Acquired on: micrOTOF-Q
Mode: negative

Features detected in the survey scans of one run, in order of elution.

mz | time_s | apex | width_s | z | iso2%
583.125 | 677 | 5.1e2 | 2 | - | -
323.169 | 677 | 3.7e2 | 2 | - | -
676.318 | 677 | 3.1e2 | 3 | - | -
130.969 | 677 | 2.0e2 | 4 | - | -
744.303 | 677 | 1.7e2 | 4 | - | -
378.919 | 678 | 4.0e2 | 3 | - | -
502.294 | 678 | 2.6e2 | 3 | - | -
480.312 | 678 | 5.1e2 | 1 | - | -
516.134 | 679 | 4.2e2 | 2 | 1 | -
222.159 | 679 | 1.9e2 | 2 | - | -
242.941 | 679 | 8.5e2 | 3 | - | -
403.117 | 679 | 4.6e2 | 3 | - | -
384.935 | 679 | 5.2e2 | 3 | - | -
310.938 | 680 | 7.6e2 | 4 | - | -
482.262 | 680 | 3.4e2 | 4 | - | -
317.957 | 680 | 2.3e2 | 3 | - | -
378.912 | 680 | 4.1e2 | 3 | - | -
446.904 | 680 | 2.4e2 | 6 | - | -
158.979 | 680 | 2.1e2 | 3 | - | -
489.309 | 680 | 2.3e2 | 2 | - | -
627.350 | 681 | 3.2e2 | 5 | - | -
235.928 | 681 | 1.9e2 | 4 | - | -
309.176 | 681 | 5.1e2 | 4 | - | -
226.963 | 681 | 3.3e2 | 2 | - | -
516.132 | 682 | 4.2e2 | 11 | - | -
425.146 | 682 | 3.5e2 | 3 | - | -
304.912 | 683 | 2.2e2 | 4 | - | -
583.118 | 683 | 5.9e2 | 10 | - | -
516.135 | 683 | 4.1e2 | 2 | - | -
442.125 | 683 | 4.0e2 | 9 | - | -
449.148 | 683 | 3.6e2 | 6 | - | -
509.117 | 684 | 7.7e2 | 24 | - | -
719.093 | 684 | 2.0e2 | 4 | - | -
602.349 | 684 | 2.8e2 | 4 | - | -
713.321 | 685 | 3.7e2 | 6 | - | -
583.128 | 685 | 6.0e2 | 4 | - | -
382.160 | 685 | 3.2e2 | 4 | - | -
362.936 | 685 | 2.0e2 | 3 | - | -
377.162 | 686 | 1.9e2 | 3 | - | -
448.143 | 686 | 5.3e2 | 9 | - | -
651.112 | 686 | 3.3e2 | 3 | 1 | -
645.339 | 687 | 4.6e2 | 2 | - | -
577.102 | 687 | 4.3e2 | 7 | 1 | -
566.349 | 687 | 3.9e2 | 4 | - | -
279.196 | 688 | 4.8e2 | 3 | - | -
381.157 | 688 | 6.4e2 | 3 | - | -
304.918 | 688 | 2.6e2 | 2 | - | -
493.142 | 688 | 2.7e2 | 4 | - | -
381.152 | 689 | 7.7e2 | 5 | - | -
158.980 | 689 | 2.2e2 | 4 | - | -
446.904 | 689 | 2.0e2 | 7 | - | -
577.112 | 689 | 2.6e2 | 3 | - | -
651.120 | 689 | 2.4e2 | 3 | - | -
508.289 | 690 | 4.5e2 | 2 | - | -
509.109 | 690 | 4.4e2 | 3 | - | -
297.154 | 690 | 2.7e2 | 8 | - | -
393.169 | 690 | 2.2e2 | 3 | - | -
378.916 | 690 | 4.6e2 | 6 | - | -
130.969 | 690 | 4.0e2 | 3 | - | -
725.398 | 690 | 2.0e2 | 2 | 1 | -
180.972 | 691 | 5.7e2 | 4 | - | -
226.966 | 691 | 4.2e2 | 5 | - | -
577.102 | 691 | 2.4e2 | 2 | - | -
629.322 | 691 | 2.0e2 | 2 | - | -
206.974 | 692 | 3.2e2 | 1 | - | -
452.922 | 692 | 3.5e2 | 3 | - | -
520.909 | 692 | 2.4e2 | 5 | - | -
378.921 | 693 | 8.6e2 | 11 | - | -
180.975 | 693 | 5.5e2 | 2 | - | -
448.146 | 693 | 2.4e2 | 3 | - | -
116.930 | 693 | 2.3e2 | 17 | - | -
583.126 | 693 | 4.1e2 | 2 | - | -
542.375 | 693 | 3.1e2 | 2 | - | -
539.325 | 694 | 2.5e2 | 2 | - | -
362.941 | 694 | 2.0e2 | 5 | - | -
588.912 | 694 | 1.8e2 | 3 | - | -
828.538 | 695 | 3.6e2 | 3 | 1 | -
319.226 | 695 | 3.4e2 | 4 | - | -
130.965 | 695 | 2.7e2 | 3 | - | -
539.316 | 695 | 2.4e2 | 3 | - | -
226.966 | 695 | 3.0e2 | 2 | - | -
314.171 | 695 | 2.7e2 | 2 | - | -
416.339 | 695 | 2.1e2 | 3 | - | -
446.906 | 696 | 4.9e2 | 3 | - | -
478.298 | 696 | 3.2e2 | 2 | - | -
381.161 | 696 | 1.7e2 | 3 | - | -
384.936 | 696 | 7.7e2 | 6 | - | -
158.980 | 697 | 2.2e2 | 2 | - | -
520.918 | 698 | 4.1e2 | 11 | - | -
514.897 | 698 | 2.9e2 | 4 | - | -
337.188 | 698 | 1.9e2 | 2 | - | -
446.901 | 698 | 4.2e2 | 3 | - | -
130.967 | 698 | 3.3e2 | 7 | - | -
384.940 | 699 | 6.5e2 | 2 | - | -
549.248 | 700 | 7.1e2 | 4 | - | -
393.169 | 700 | 4.8e2 | 2 | - | -
585.321 | 700 | 2.0e2 | 3 | - | -
517.253 | 701 | 2.5e2 | 3 | - | -
568.361 | 701 | 1.7e2 | 2 | - | -
226.966 | 701 | 4.0e2 | 2 | - | -
326.187 | 702 | 8.0e2 | 2 | - | -
393.174 | 702 | 5.0e2 | 3 | - | -
551.263 | 703 | 3.0e2 | 2 | - | -
130.963 | 703 | 2.2e2 | 4 | - | -
235.927 | 703 | 2.2e2 | 9 | - | -
304.919 | 703 | 2.2e2 | 7 | - | -
446.908 | 703 | 2.8e2 | 10 | - | -
297.152 | 703 | 2.6e2 | 4 | - | -
423.197 | 704 | 2.2e2 | 2 | - | -
327.189 | 704 | 3.3e2 | 3 | - | -
528.272 | 704 | 3.1e2 | 4 | - | -
514.889 | 704 | 2.2e2 | 2 | - | -
356.210 | 704 | 2.2e2 | 3 | - | -
515.326 | 705 | 6.1e2 | 2 | - | -
623.274 | 705 | 5.0e2 | 4 | - | -
520.909 | 705 | 3.3e2 | 4 | - | -
558.297 | 705 | 2.0e2 | 3 | - | -
629.324 | 706 | 5.8e2 | 4 | - | -
294.953 | 706 | 2.0e2 | 4 | - | -
539.320 | 706 | 6.9e2 | 4 | - | -
653.325 | 706 | 6.5e2 | 2 | 1 | -
721.314 | 706 | 3.3e2 | 3 | - | -
303.236 | 706 | 3.0e2 | 3 | - | -
697.311 | 706 | 2.5e2 | 2 | - | -
116.929 | 706 | 2.0e2 | 7 | - | -
378.917 | 706 | 8.6e2 | 4 | - | -
563.337 | 706 | 5.8e2 | 4 | - | -
518.367 | 706 | 2.8e2 | 3 | - | -
539.325 | 707 | 8.6e2 | 3 | - | -
588.903 | 707 | 2.8e2 | 4 | - | -
542.289 | 707 | 1.8e2 | 3 | - | -
206.975 | 708 | 2.6e2 | 2 | - | -
452.922 | 709 | 5.5e2 | 13 | - | -
582.889 | 709 | 2.6e2 | 3 | - | -
328.186 | 709 | 1.9e2 | 3 | - | -
304.914 | 711 | 3.2e2 | 1 | - | -
365.231 | 711 | 1.7e2 | 3 | - | -
461.159 | 711 | 2.6e2 | 5 | - | -
337.188 | 711 | 4.0e2 | 2 | - | -
379.156 | 711 | 3.1e2 | 1 | - | -
249.963 | 711 | 1.9e2 | 3 | - | -
588.908 | 712 | 3.2e2 | 3 | - | -
421.187 | 712 | 3.1e2 | 3 | - | -
344.932 | 712 | 1.8e2 | 6 | - | -
378.918 | 712 | 8.0e2 | 7 | - | -
337.183 | 712 | 2.5e2 | 2 | - | -
555.277 | 712 | 2.2e2 | 2 | - | -
514.894 | 712 | 3.2e2 | 6 | - | -
158.978 | 714 | 2.9e2 | 7 | - | -
304.914 | 714 | 2.7e2 | 2 | - | -
616.369 | 714 | 2.2e2 | 2 | - | -
394.174 | 715 | 3.2e2 | 4 | - | -
362.943 | 715 | 3.2e2 | 4 | - | -
561.326 | 715 | 1.9e2 | 6 | - | -
416.340 | 715 | 5.7e2 | 5 | - | -
416.337 | 715 | 8.1e2 | 4 | - | -
327.181 | 715 | 6.4e2 | 4 | - | -
310.931 | 716 | 7.5e2 | 14 | - | -
243.200 | 716 | 2.3e2 | 2 | - | -
271.226 | 716 | 2.9e2 | 2 | - | -
395.173 | 716 | 2.0e2 | 4 | - | -
310.933 | 716 | 6.7e2 | 3 | - | -
457.233 | 716 | 5.1e2 | 4 | - | -
130.968 | 716 | 2.7e2 | 4 | - | -
585.333 | 716 | 2.4e2 | 4 | - | -
446.902 | 717 | 3.5e2 | 2 | - | -
372.903 | 717 | 2.3e2 | 3 | - | -
419.332 | 717 | 2.0e2 | 2 | - | -
514.890 | 718 | 2.1e2 | 3 | - | -
337.188 | 718 | 3.6e2 | 3 | - | -
226.968 | 719 | 3.5e2 | 13 | - | -
319.229 | 719 | 2.7e2 | 5 | - | -
452.920 | 719 | 4.4e2 | 8 | - | -
379.162 | 719 | 2.0e2 | 6 | - | -
520.911 | 720 | 4.0e2 | 5 | - | -
523.132 | 720 | 1.7e2 | 3 | - | -
378.917 | 721 | 5.1e2 | 4 | 1 | -
379.166 | 721 | 2.3e2 | 3 | - | -
462.166 | 721 | 2.2e2 | 5 | - | -
116.929 | 721 | 2.9e2 | 4 | - | -
362.940 | 721 | 1.8e2 | 4 | - | -
765.419 | 721 | 2.4e2 | 2 | - | -
321.238 | 721 | 1.8e2 | 2 | - | -
491.328 | 721 | 1.6e2 | 3 | - | -
551.262 | 722 | 5.1e2 | 2 | - | -
452.926 | 722 | 3.8e2 | 4 | - | -
519.380 | 722 | 5.1e2 | 3 | - | -
588.901 | 722 | 1.9e2 | 4 | - | -
130.967 | 722 | 1.7e2 | 2 | - | -
619.248 | 722 | 1.8e2 | 2 | - | -
312.177 | 723 | 2.9e2 | 2 | - | -
304.917 | 723 | 2.1e2 | 7 | - | -
339.197 | 724 | 4.8e2 | 3 | - | -
356.217 | 724 | 3.2e2 | 3 | - | -
587.344 | 724 | 3.2e2 | 2 | - | -
423.197 | 724 | 3.9e2 | 3 | - | -
462.155 | 725 | 3.6e2 | 6 | - | -
530.147 | 725 | 2.5e2 | 6 | - | -
523.136 | 725 | 3.7e2 | 3 | 1 | -
337.184 | 725 | 3.3e2 | 4 | - | -
312.165 | 725 | 3.0e2 | 3 | - | -
235.930 | 725 | 2.1e2 | 4 | - | -
395.173 | 726 | 6.6e2 | 4 | - | -
455.147 | 726 | 4.2e2 | 4 | - | -
507.147 | 726 | 1.8e2 | 2 | - | -
398.219 | 727 | 4.3e2 | 1 | - | -
615.335 | 727 | 4.2e2 | 3 | 1 | -
674.366 | 727 | 2.2e2 | 4 | - | -
641.379 | 727 | 2.2e2 | 2 | - | -
335.146 | 728 | 3.7e2 | 4 | - | -
465.108 | 728 | 3.2e2 | 3 | - | -
329.127 | 728 | 6.0e2 | 5 | - | -
362.201 | 728 | 4.0e2 | 3 | - | -
465.099 | 728 | 3.7e2 | 3 | - | -
304.918 | 728 | 1.8e2 | 2 | - | -
398.231 | 729 | 1.9e2 | 2 | - | -
397.113 | 729 | 2.0e2 | 2 | - | -
531.144 | 729 | 2.0e2 | 7 | - | -
396.172 | 729 | 2.0e2 | 6 | - | -
497.157 | 729 | 1.8e2 | 3 | - | -
423.139 | 730 | 1.8e2 | 3 | - | -
180.974 | 730 | 4.7e2 | 4 | - | -
520.906 | 730 | 2.5e2 | 6 | - | -
301.163 | 731 | 3.0e2 | 3 | - | -
429.164 | 731 | 2.9e2 | 2 | - | -
295.180 | 731 | 7.9e2 | 5 | - | -
659.117 | 731 | 2.5e2 | 2 | - | -
497.148 | 732 | 1.7e2 | 2 | - | -
311.166 | 732 | 7.0e2 | 9 | - | -
310.933 | 732 | 5.4e2 | 7 | - | -
514.891 | 732 | 1.8e2 | 2 | - | -
456.152 | 733 | 1.9e2 | 3 | - | -
665.116 | 733 | 1.7e2 | 4 | - | -
523.127 | 733 | 5.6e2 | 3 | 1 | -
339.199 | 733 | 3.7e2 | 10 | - | -
396.177 | 733 | 2.3e2 | 3 | - | -
483.273 | 733 | 1.7e2 | 2 | - | -
597.140 | 733 | 6.1e2 | 5 | - | -
378.921 | 733 | 4.5e2 | 7 | - | -
463.160 | 733 | 3.0e2 | 3 | - | -
455.142 | 734 | 6.9e2 | 9 | - | -
673.361 | 734 | 3.7e2 | 7 | - | -
591.123 | 734 | 2.8e2 | 7 | - | -
659.110 | 734 | 1.7e2 | 3 | - | -
321.243 | 734 | 2.3e2 | 2 | - | -
311.170 | 734 | 5.5e2 | 3 | - | -
523.138 | 735 | 4.3e2 | 5 | - | -
205.161 | 735 | 2.9e2 | 3 | - | -
674.367 | 735 | 2.4e2 | 3 | - | -
597.133 | 735 | 6.3e2 | 4 | - | -
226.966 | 735 | 3.0e2 | 7 | - | -
328.185 | 735 | 8.6e2 | 4 | - | -
384.936 | 736 | 5.7e2 | 4 | - | -
378.914 | 736 | 5.3e2 | 8 | - | -
325.463 | 736 | 2.2e2 | 2 | - | -
507.155 | 736 | 2.0e2 | 4 | - | -
665.127 | 736 | 2.3e2 | 5 | - | -
174.958 | 737 | 8.7e2 | 2 | - | -
310.930 | 737 | 6.7e2 | 2 | - | -
304.912 | 737 | 2.9e2 | 4 | - | -
587.350 | 737 | 6.7e2 | 4 | - | -
491.315 | 737 | 5.5e2 | 2 | - | -
605.322 | 737 | 3.5e2 | 4 | - | -
180.973 | 738 | 8.4e2 | 6 | - | -
311.166 | 738 | 7.8e2 | 7 | 1 | -
588.905 | 738 | 1.8e2 | 6 | - | -
581.299 | 739 | 3.0e2 | 2 | - | -
491.324 | 739 | 5.2e2 | 2 | - | -
701.392 | 739 | 2.4e2 | 3 | - | -
313.240 | 739 | 6.0e2 | 4 | 1 | -
452.921 | 739 | 5.1e2 | 7 | - | -
130.964 | 740 | 2.1e2 | 5 | - | -
446.912 | 740 | 2.2e2 | 2 | - | -
441.252 | 741 | 4.6e2 | 4 | - | -
378.918 | 741 | 7.3e2 | 2 | - | -
328.189 | 741 | 6.7e2 | 1 | - | -
597.133 | 742 | 5.2e2 | 4 | - | -
339.197 | 742 | 7.3e2 | 8 | 1 | -
462.159 | 742 | 5.4e2 | 7 | - | -
337.185 | 742 | 5.0e2 | 3 | - | -
310.927 | 742 | 4.8e2 | 2 | - | -
439.166 | 742 | 3.4e2 | 3 | - | -
455.139 | 743 | 7.4e2 | 4 | 1 | -
494.288 | 743 | 2.3e2 | 2 | - | -
311.170 | 743 | 7.5e2 | 5 | - | -
462.163 | 743 | 7.4e2 | 2 | - | -
455.144 | 743 | 7.2e2 | 4 | 1 | -
304.914 | 743 | 2.8e2 | 4 | - | -
463.158 | 743 | 2.4e2 | 4 | - | -
674.362 | 744 | 2.4e2 | 3 | - | -
180.971 | 744 | 3.6e2 | 4 | - | -
226.966 | 745 | 3.3e2 | 4 | - | -
116.930 | 745 | 2.0e2 | 3 | - | -
665.122 | 745 | 2.8e2 | 4 | - | -
507.157 | 745 | 1.8e2 | 4 | - | -
598.137 | 746 | 3.5e2 | 2 | - | -
591.110 | 746 | 2.8e2 | 3 | - | -
439.167 | 746 | 2.6e2 | 5 | - | -
530.154 | 747 | 4.1e2 | 3 | - | -
269.210 | 747 | 2.6e2 | 4 | - | -
249.152 | 747 | 5.2e2 | 3 | - | -
455.145 | 747 | 4.3e2 | 6 | - | -
114.993 | 747 | 2.3e2 | 1 | - | -
563.347 | 747 | 3.6e2 | 1 | - | -
446.914 | 747 | 1.9e2 | 3 | - | -
520.909 | 748 | 2.3e2 | 3 | - | -
673.364 | 748 | 2.1e2 | 2 | - | -
116.931 | 748 | 2.9e2 | 5 | - | -
250.145 | 749 | 7.6e2 | 2 | - | -
297.152 | 749 | 2.6e2 | 2 | - | -
591.121 | 749 | 2.3e2 | 2 | - | -
452.925 | 749 | 2.9e2 | 2 | - | -
130.969 | 750 | 2.9e2 | 3 | - | -
294.957 | 750 | 2.1e2 | 2 | - | -
378.913 | 750 | 4.1e2 | 2 | - | -
462.164 | 750 | 3.6e2 | 3 | - | -
446.911 | 750 | 2.3e2 | 4 | - | -
384.930 | 750 | 5.8e2 | 6 | - | -
665.132 | 750 | 1.8e2 | 3 | - | -
598.135 | 750 | 1.6e2 | 2 | - | -
328.188 | 751 | 5.1e2 | 2 | - | -
339.199 | 752 | 5.4e2 | 2 | - | -
465.123 | 752 | 4.6e2 | 5 | - | -
398.139 | 753 | 3.3e2 | 2 | - | -
530.158 | 753 | 2.4e2 | 3 | - | -
293.176 | 753 | 2.3e2 | 3 | - | -
301.232 | 753 | 1.9e2 | 2 | - | -
421.235 | 753 | 1.8e2 | 3 | - | -
455.139 | 753 | 1.8e2 | 2 | - | -
533.124 | 753 | 2.9e2 | 2 | - | -
114.988 | 753 | 1.8e2 | 2 | - | -
535.117 | 754 | 2.0e2 | 3 | - | -
467.116 | 754 | 1.8e2 | 2 | - | -
299.259 | 754 | 3.5e2 | 3 | - | -
450.891 | 755 | 2.0e2 | 2 | - | -
637.445 | 755 | 2.0e2 | 3 | - | -
304.913 | 755 | 2.7e2 | 3 | - | -
312.171 | 755 | 2.3e2 | 2 | - | -
446.912 | 756 | 2.4e2 | 3 | - | -
226.968 | 756 | 4.0e2 | 4 | - | -
304.918 | 756 | 2.8e2 | 6 | - | -
294.954 | 756 | 2.6e2 | 9 | - | -
588.898 | 757 | 3.4e2 | 5 | - | -
158.983 | 757 | 2.2e2 | 5 | - | -
130.969 | 757 | 2.7e2 | 2 | - | -
461.155 | 757 | 2.5e2 | 5 | - | -
362.942 | 757 | 1.9e2 | 3 | - | -
310.932 | 758 | 7.3e2 | 11 | - | -
384.932 | 758 | 6.4e2 | 3 | - | -
480.307 | 758 | 2.8e2 | 3 | - | -
116.928 | 758 | 2.1e2 | 5 | - | -
564.347 | 758 | 2.8e2 | 3 | - | -
312.168 | 759 | 2.1e2 | 3 | - | -
446.906 | 759 | 3.0e2 | 4 | - | -
249.965 | 759 | 1.9e2 | 5 | - | -
313.235 | 760 | 5.5e2 | 2 | - | -
226.964 | 760 | 2.4e2 | 4 | - | -
276.953 | 760 | 2.8e2 | 2 | - | -
130.968 | 760 | 3.6e2 | 3 | - | -
327.179 | 760 | 3.6e2 | 2 | - | -
568.365 | 761 | 3.8e2 | 3 | - | -
379.923 | 761 | 1.8e2 | 2 | - | -
310.928 | 761 | 6.3e2 | 3 | - | -
158.981 | 761 | 3.0e2 | 3 | - | -
116.929 | 762 | 2.6e2 | 2 | - | -
299.252 | 762 | 2.1e2 | 4 | - | -
317.950 | 762 | 1.8e2 | 5 | - | -
226.968 | 762 | 3.5e2 | 6 | - | -
588.898 | 763 | 3.5e2 | 5 | - | -
517.336 | 763 | 2.3e2 | 2 | - | -
582.878 | 763 | 2.4e2 | 4 | - | -
294.952 | 763 | 1.8e2 | 3 | - | -
362.944 | 763 | 1.8e2 | 4 | - | -
514.886 | 764 | 2.7e2 | 4 | - | -
340.207 | 764 | 3.7e2 | 3 | - | -
582.892 | 764 | 2.9e2 | 2 | - | -
520.911 | 764 | 5.4e2 | 9 | - | -
327.184 | 765 | 3.0e2 | 3 | - | -
208.960 | 765 | 1.8e2 | 3 | - | -
393.177 | 766 | 3.6e2 | 2 | - | -
130.967 | 766 | 3.2e2 | 2 | - | -
180.976 | 767 | 8.4e2 | 4 | - | -
656.892 | 767 | 1.7e2 | 5 | - | -
158.978 | 768 | 2.4e2 | 5 | - | -
304.916 | 768 | 2.1e2 | 3 | - | -
310.928 | 768 | 5.1e2 | 2 | - | -
294.956 | 768 | 2.5e2 | 5 | - | -
114.991 | 768 | 1.6e2 | 3 | - | -
588.886 | 768 | 2.5e2 | 2 | - | -
326.191 | 769 | 4.5e2 | 7 | - | -
520.902 | 769 | 4.1e2 | 3 | - | -
393.169 | 770 | 3.0e2 | 5 | - | -
514.893 | 770 | 2.8e2 | 5 | - | -
249.963 | 770 | 3.0e2 | 4 | - | -
310.933 | 771 | 8.0e2 | 9 | - | -
371.315 | 771 | 4.9e2 | 3 | - | -
372.322 | 771 | 2.7e2 | 3 | - | -
180.973 | 771 | 7.5e2 | 11 | - | -
311.171 | 771 | 4.4e2 | 9 | - | -
520.910 | 771 | 4.9e2 | 21 | - | -
